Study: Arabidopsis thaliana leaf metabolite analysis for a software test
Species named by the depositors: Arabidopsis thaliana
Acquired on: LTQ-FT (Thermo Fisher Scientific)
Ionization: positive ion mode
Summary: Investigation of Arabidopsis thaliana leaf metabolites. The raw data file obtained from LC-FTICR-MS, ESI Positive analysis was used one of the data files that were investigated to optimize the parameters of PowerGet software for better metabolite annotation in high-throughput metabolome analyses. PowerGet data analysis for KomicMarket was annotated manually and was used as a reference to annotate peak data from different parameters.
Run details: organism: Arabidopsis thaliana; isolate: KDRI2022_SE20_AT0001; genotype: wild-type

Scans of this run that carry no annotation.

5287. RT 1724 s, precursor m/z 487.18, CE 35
399.21 51, 443.13 100

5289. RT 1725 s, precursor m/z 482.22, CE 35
231.04 20, 316.93 22, 334.92 100

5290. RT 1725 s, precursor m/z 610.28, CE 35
195.08 14, 365.25 13, 368.20 12, 397.16 100, 398.21 24, 436.07 14, 448.14 100, 449.13 25, 577.19 23, 578.24 8

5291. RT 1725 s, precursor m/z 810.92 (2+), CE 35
665.96 14, 679.97 51, 722.58 16, 736.54 100, 737.40 12, 787.81 9, 788.42 8, 1065.42 10, 1164.50 18, 1165.50 10

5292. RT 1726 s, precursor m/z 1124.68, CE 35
995.56 6, 1038.56 5, 1065.86 22, 1066.63 100, 1106.60 29

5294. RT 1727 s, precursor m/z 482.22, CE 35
231.05 20, 316.96 24, 334.90 100

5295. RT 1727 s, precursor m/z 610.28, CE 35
195.13 16, 365.14 10, 368.15 9, 397.20 100, 398.22 26, 436.08 15, 448.16 98, 449.23 26, 577.22 21, 578.26 10

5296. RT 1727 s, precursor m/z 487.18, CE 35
399.15 56, 443.14 100

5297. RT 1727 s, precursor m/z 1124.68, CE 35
994.57 6, 995.59 7, 1038.61 5, 1065.58 70, 1066.59 100, 1096.57 4, 1105.60 16, 1106.62 26

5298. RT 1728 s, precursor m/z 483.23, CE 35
230.98 22, 232.02 17, 316.94 22, 318.04 22, 334.92 87, 335.98 100

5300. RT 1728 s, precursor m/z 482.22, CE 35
230.96 24, 317.00 24, 334.88 100

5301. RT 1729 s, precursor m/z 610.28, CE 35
195.13 13, 365.12 11, 368.13 12, 397.23 95, 398.20 23, 436.12 13, 448.22 100, 449.25 21, 577.18 22, 578.26 8

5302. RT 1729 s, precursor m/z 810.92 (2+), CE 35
666.04 27, 679.78 58, 680.41 39, 722.52 27, 736.29 100, 736.93 73, 788.05 34, 1065.45 14, 1164.53 32, 1165.54 17

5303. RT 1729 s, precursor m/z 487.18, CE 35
339.18 4, 399.18 53, 401.14 5, 443.11 100

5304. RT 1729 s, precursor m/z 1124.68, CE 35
995.60 9, 1038.61 4, 1065.76 53, 1066.62 100, 1105.73 11, 1106.67 26

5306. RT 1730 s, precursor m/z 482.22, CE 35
212.91 8, 231.10 23, 316.92 28, 334.91 100

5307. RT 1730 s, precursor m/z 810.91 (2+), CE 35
665.99 13, 680.02 54, 722.54 14, 736.52 100, 787.81 7, 788.54 10, 793.48 7, 1065.44 7, 1164.55 19, 1165.57 10

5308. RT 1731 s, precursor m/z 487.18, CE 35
339.14 7, 357.15 5, 399.25 59, 401.14 6, 443.10 100

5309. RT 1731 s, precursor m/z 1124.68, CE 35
995.60 7, 1038.61 4, 1065.75 38, 1066.63 100, 1105.59 6, 1106.59 26

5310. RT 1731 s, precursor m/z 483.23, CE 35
213.07 10, 214.13 4, 230.94 27, 232.09 16, 316.25 5, 317.04 28, 318.09 17, 334.89 100, 335.90 80, 447.78 6

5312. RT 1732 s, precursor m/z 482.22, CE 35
212.96 13, 230.44 5, 231.06 24, 299.01 5, 316.28 5, 316.93 28, 334.26 15, 335.02 100, 446.79 5

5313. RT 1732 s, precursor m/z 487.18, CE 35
339.28 5, 357.13 6, 383.02 4, 399.19 65, 401.19 8, 443.13 100

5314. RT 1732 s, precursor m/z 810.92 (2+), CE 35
665.77 18, 679.95 83, 722.26 20, 723.01 13, 736.31 100, 736.95 71, 788.03 30, 1065.35 13, 1164.50 30, 1165.57 17

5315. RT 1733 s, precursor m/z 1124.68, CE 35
994.55 5, 995.57 7, 1038.68 4, 1065.66 59, 1066.60 100, 1105.64 14, 1106.61 23

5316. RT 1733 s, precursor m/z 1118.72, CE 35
758.42 20, 776.34 100, 794.49 10, 809.70 9, 894.33 8, 920.26 10, 938.30 85, 956.22 93, 1082.46 12, 1100.30 73

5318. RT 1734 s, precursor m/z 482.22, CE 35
212.96 18, 230.39 6, 231.01 29, 299.03 6, 316.96 34, 334.23 13, 334.86 100, 446.91 5

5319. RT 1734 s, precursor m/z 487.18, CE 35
339.16 7, 357.18 8, 383.23 5, 399.22 64, 401.12 7, 443.18 100

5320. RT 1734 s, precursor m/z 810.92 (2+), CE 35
665.77 14, 679.97 78, 722.58 18, 736.31 100, 737.02 75, 788.07 28, 793.29 20, 1164.50 25, 1165.54 14, 1221.49 12

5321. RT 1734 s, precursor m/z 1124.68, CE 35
994.62 5, 995.67 8, 1038.56 4, 1065.57 66, 1066.59 100, 1105.56 14, 1106.59 28

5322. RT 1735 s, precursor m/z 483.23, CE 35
213.00 13, 214.04 7, 230.99 26, 232.03 9, 316.96 26, 318.06 12, 334.89 100, 335.97 53, 446.79 5, 447.82 8

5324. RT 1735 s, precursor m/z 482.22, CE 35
213.07 15, 230.42 6, 231.13 23, 298.96 5, 316.99 31, 334.84 100, 446.71 7

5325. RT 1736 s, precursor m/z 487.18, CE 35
339.16 7, 357.27 6, 399.18 58, 401.23 6, 443.15 100

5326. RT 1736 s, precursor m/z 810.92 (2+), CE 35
665.77 9, 680.04 49, 722.52 14, 736.54 100, 737.43 8, 787.95 13, 793.61 9, 1065.44 6, 1164.58 12, 1165.62 7

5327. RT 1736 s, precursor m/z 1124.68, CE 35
995.56 8, 1065.75 20, 1066.61 100, 1106.03 6, 1106.68 25

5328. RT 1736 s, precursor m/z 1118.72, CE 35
758.36 20, 776.31 100, 794.50 10, 902.54 4, 920.39 10, 938.33 77, 956.30 38, 1082.31 6, 1100.27 57

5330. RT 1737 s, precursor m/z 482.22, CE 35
213.00 16, 230.43 4, 231.05 26, 298.98 5, 316.47 11, 317.12 21, 334.78 100, 446.91 6

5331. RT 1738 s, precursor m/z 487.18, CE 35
311.18 4, 339.19 6, 357.23 7, 399.17 57, 401.21 6, 443.16 100

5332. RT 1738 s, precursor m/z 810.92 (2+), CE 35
665.99 12, 679.97 58, 680.89 8, 722.59 16, 736.54 100, 787.74 11, 788.58 13, 1164.49 16, 1165.58 8, 1221.67 8

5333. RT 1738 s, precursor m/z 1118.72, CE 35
740.58 6, 758.31 25, 775.80 4, 776.44 100, 794.29 14, 920.16 7, 938.37 74, 956.17 40, 1099.76 5, 1100.38 77

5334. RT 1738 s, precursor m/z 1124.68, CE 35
995.58 7, 1065.52 55, 1066.58 100, 1105.57 12, 1106.59 26

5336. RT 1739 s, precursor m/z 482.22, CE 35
213.04 16, 230.88 35, 299.07 5, 316.25 6, 316.93 31, 334.37 22, 335.03 100, 446.88 6

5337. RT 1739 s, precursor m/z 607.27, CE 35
363.14 8, 395.20 100, 396.19 5

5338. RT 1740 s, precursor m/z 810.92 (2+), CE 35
679.71 47, 680.41 51, 722.60 22, 736.27 100, 736.97 77, 788.03 35, 793.20 14, 1164.55 29, 1165.53 15, 1221.51 13

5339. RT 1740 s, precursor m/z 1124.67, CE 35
995.56 7, 1065.75 32, 1066.59 100, 1105.82 7, 1106.66 26

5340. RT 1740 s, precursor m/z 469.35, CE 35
293.39 22, 307.24 100, 383.64 23, 395.21 27, 422.98 62, 425.42 52, 441.26 40, 442.26 34, 451.21 51, 454.39 34

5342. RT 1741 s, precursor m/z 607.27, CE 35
363.13 10, 395.17 100, 396.19 7

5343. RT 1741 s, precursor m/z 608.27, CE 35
363.17 8, 395.21 100, 396.20 24

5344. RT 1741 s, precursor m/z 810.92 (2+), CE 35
665.98 25, 679.96 90, 722.30 13, 736.26 100, 737.02 71, 787.92 20, 788.69 12, 1164.54 23, 1165.55 15, 1221.52 13

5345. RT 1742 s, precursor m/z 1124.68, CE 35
995.53 9, 1065.64 39, 1066.59 100, 1105.58 7, 1106.62 29

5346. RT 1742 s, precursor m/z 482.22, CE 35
212.96 12, 231.00 38, 299.03 5, 317.03 25, 334.85 100

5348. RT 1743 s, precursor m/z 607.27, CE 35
363.17 9, 395.14 100, 396.26 8

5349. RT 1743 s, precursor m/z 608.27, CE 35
363.20 9, 395.20 100, 396.19 23

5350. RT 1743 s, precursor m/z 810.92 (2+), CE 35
665.77 7, 679.99 47, 722.58 15, 736.53 100, 737.38 9, 787.87 12, 788.62 9, 1164.49 20, 1165.53 8, 1221.50 7

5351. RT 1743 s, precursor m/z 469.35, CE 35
307.11 36, 342.73 42, 383.21 37, 423.08 36, 440.36 57, 450.86 72, 452.12 38, 454.14 100, 455.20 34, 469.00 32

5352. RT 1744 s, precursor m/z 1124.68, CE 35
994.62 6, 995.60 8, 1038.63 4, 1065.80 83, 1066.66 100, 1105.69 15, 1106.65 31

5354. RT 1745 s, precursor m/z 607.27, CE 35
363.19 10, 395.19 100, 396.21 5

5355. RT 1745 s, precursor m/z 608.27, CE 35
363.16 8, 395.20 100, 396.22 22

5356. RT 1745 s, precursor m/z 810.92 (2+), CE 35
666.52 7, 679.79 28, 680.42 26, 722.48 12, 736.60 100, 788.01 14, 793.19 9, 1164.46 14, 1165.48 11, 1221.50 8

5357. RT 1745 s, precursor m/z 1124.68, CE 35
994.55 5, 995.55 7, 1038.61 4, 1065.75 63, 1066.62 100, 1096.61 4, 1105.64 12, 1106.63 30

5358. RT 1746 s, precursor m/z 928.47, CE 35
712.31 4, 729.62 5, 730.35 16, 748.34 100, 766.32 8, 910.21 96

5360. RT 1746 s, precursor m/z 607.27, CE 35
363.18 9, 395.18 100, 396.33 5

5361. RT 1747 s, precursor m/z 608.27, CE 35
363.23 8, 395.18 100, 396.18 24

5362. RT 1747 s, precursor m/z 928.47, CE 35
730.24 19, 748.31 100, 766.29 9, 892.25 4, 910.27 99

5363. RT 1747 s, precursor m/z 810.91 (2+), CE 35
666.00 15, 680.01 54, 722.56 12, 736.52 100, 737.40 8, 788.06 17, 793.12 7, 1164.47 16, 1165.52 8, 1221.57 7

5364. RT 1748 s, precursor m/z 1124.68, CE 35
995.54 8, 1038.61 5, 1065.76 36, 1066.64 100, 1105.90 8, 1106.69 26

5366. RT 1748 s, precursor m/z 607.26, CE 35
363.21 9, 395.17 100, 396.29 6

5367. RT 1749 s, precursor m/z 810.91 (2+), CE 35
665.74 9, 679.76 32, 680.42 26, 722.29 9, 722.94 9, 736.52 100, 737.37 9, 788.02 16, 1164.46 18, 1165.52 11

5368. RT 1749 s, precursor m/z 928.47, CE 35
730.48 17, 748.31 100, 766.31 8, 910.25 100

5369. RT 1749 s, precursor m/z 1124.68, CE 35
994.54 4, 995.54 8, 1065.57 48, 1066.57 100, 1105.70 13, 1106.68 26

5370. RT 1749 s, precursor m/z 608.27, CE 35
363.19 9, 395.19 100, 396.20 27

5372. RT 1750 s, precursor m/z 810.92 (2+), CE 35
666.01 30, 679.73 49, 680.47 39, 722.40 15, 736.33 100, 736.94 74, 788.04 33, 1065.44 14, 1164.48 29, 1165.51 16

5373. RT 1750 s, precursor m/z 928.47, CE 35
730.31 15, 748.30 100, 766.38 7, 910.25 96

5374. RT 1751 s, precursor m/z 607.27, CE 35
363.20 9, 395.16 100, 396.30 6

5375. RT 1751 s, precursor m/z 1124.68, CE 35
994.52 4, 995.56 8, 1065.73 56, 1066.63 100, 1096.60 4, 1105.74 13, 1106.62 26

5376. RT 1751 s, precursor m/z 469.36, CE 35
293.01 51, 322.97 96, 361.29 46, 415.33 100, 438.13 40, 445.66 45, 451.05 67, 451.77 69, 453.97 48, 455.15 46

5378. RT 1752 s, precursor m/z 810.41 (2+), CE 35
665.91 16, 680.00 59, 722.58 13, 736.49 100, 737.35 11, 788.02 19, 793.03 10, 1164.47 21, 1165.50 8, 1221.55 8

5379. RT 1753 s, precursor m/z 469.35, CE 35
209.35 46, 323.06 100, 381.93 51, 384.79 42, 409.59 73, 451.20 79, 452.65 90, 454.03 68, 455.30 60, 460.03 62

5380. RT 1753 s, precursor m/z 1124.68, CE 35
994.53 4, 995.55 8, 1038.64 4, 1065.58 56, 1066.57 100, 1105.54 13, 1106.59 25

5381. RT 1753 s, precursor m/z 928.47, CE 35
712.29 5, 730.38 15, 748.32 100, 766.32 8, 909.72 9, 910.33 89

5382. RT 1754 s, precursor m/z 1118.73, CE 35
776.28 27, 808.50 24, 809.36 33, 938.06 34, 954.41 19, 955.31 19, 956.28 100, 988.86 11, 989.61 24, 1100.30 26

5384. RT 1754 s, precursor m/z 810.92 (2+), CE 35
665.79 18, 679.70 49, 680.41 43, 722.33 15, 736.26 100, 736.94 78, 788.08 31, 1065.42 14, 1164.51 29, 1165.47 15

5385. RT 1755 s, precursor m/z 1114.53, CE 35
769.32 5, 787.31 11, 805.38 52, 823.37 5, 877.54 6, 916.19 9, 934.37 9, 952.33 100, 967.23 7

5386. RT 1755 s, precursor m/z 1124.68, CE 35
994.60 7, 995.61 8, 1065.62 74, 1066.59 100, 1105.63 19, 1106.61 28

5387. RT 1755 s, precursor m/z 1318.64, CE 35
815.41 8, 847.40 60, 863.43 5, 865.32 8, 919.46 5, 976.51 5, 994.30 100, 1009.40 12, 1027.27 5, 1156.31 87

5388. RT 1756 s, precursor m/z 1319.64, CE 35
815.34 7, 847.37 58, 848.35 54, 919.43 7, 994.34 92, 995.41 100, 1009.25 11, 1010.30 13, 1156.35 85, 1157.38 91

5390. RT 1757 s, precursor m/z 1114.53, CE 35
769.40 5, 787.38 11, 805.39 57, 823.34 7, 877.33 6, 916.39 9, 934.35 10, 952.27 100, 967.18 7

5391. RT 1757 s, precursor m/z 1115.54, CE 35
787.36 6, 788.41 11, 805.31 34, 806.37 55, 878.39 7, 917.28 9, 935.42 10, 952.28 58, 953.27 100, 968.25 7

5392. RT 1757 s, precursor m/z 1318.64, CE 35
797.41 4, 847.41 54, 919.40 6, 944.21 4, 976.32 7, 994.30 100, 1009.24 10, 1027.30 5, 1156.28 79

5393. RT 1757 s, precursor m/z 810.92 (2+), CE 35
665.99 17, 680.03 71, 722.61 19, 736.38 100, 736.98 55, 788.03 25, 793.39 11, 1164.55 22, 1165.52 13, 1221.50 9

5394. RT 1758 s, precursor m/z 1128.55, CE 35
769.39 5, 787.35 11, 819.34 77, 837.23 7, 891.55 8, 916.34 11, 948.42 7, 966.27 100, 981.36 15

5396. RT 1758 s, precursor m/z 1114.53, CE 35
787.28 11, 805.32 55, 823.28 6, 877.40 6, 916.31 10, 934.33 10, 952.25 100, 967.31 7

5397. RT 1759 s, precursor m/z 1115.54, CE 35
788.30 10, 805.33 31, 806.46 51, 824.33 6, 878.49 5, 917.44 8, 935.29 10, 952.28 44, 953.30 100, 968.32 6

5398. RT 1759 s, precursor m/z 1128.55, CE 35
787.33 9, 819.37 77, 837.31 6, 891.46 7, 916.28 9, 948.38 8, 966.28 100, 981.42 12

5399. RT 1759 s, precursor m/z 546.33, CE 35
294.55 19, 365.43 32, 374.26 27, 383.39 49, 385.51 20, 450.61 22, 471.56 20, 502.18 100, 518.18 28, 528.37 23

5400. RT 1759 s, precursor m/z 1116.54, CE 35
789.38 11, 805.31 12, 806.34 32, 807.35 58, 918.29 12, 936.34 10, 952.44 13, 953.50 56, 954.43 100, 969.29 9

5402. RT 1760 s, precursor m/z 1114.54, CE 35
787.39 9, 805.31 60, 823.22 8, 877.45 6, 916.37 8, 934.34 10, 952.28 100, 967.27 7

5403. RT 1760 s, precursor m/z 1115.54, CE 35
788.35 8, 805.34 31, 806.42 49, 878.47 5, 917.35 9, 934.39 4, 935.37 10, 952.24 47, 953.34 100, 968.37 7

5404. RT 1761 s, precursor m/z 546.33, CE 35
445.24 33, 459.59 63, 460.32 100, 461.32 51, 474.24 66, 502.37 69, 515.05 80, 517.56 45, 519.30 34, 528.44 39

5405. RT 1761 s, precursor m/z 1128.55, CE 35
787.21 9, 819.44 81, 837.30 5, 891.48 5, 916.25 10, 948.36 7, 966.33 100, 981.28 15, 1053.41 5

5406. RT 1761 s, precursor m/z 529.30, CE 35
293.23 6, 335.61 5, 349.32 100, 367.08 25, 373.46 7, 429.23 10, 443.18 20, 457.17 11, 470.93 10, 511.35 28
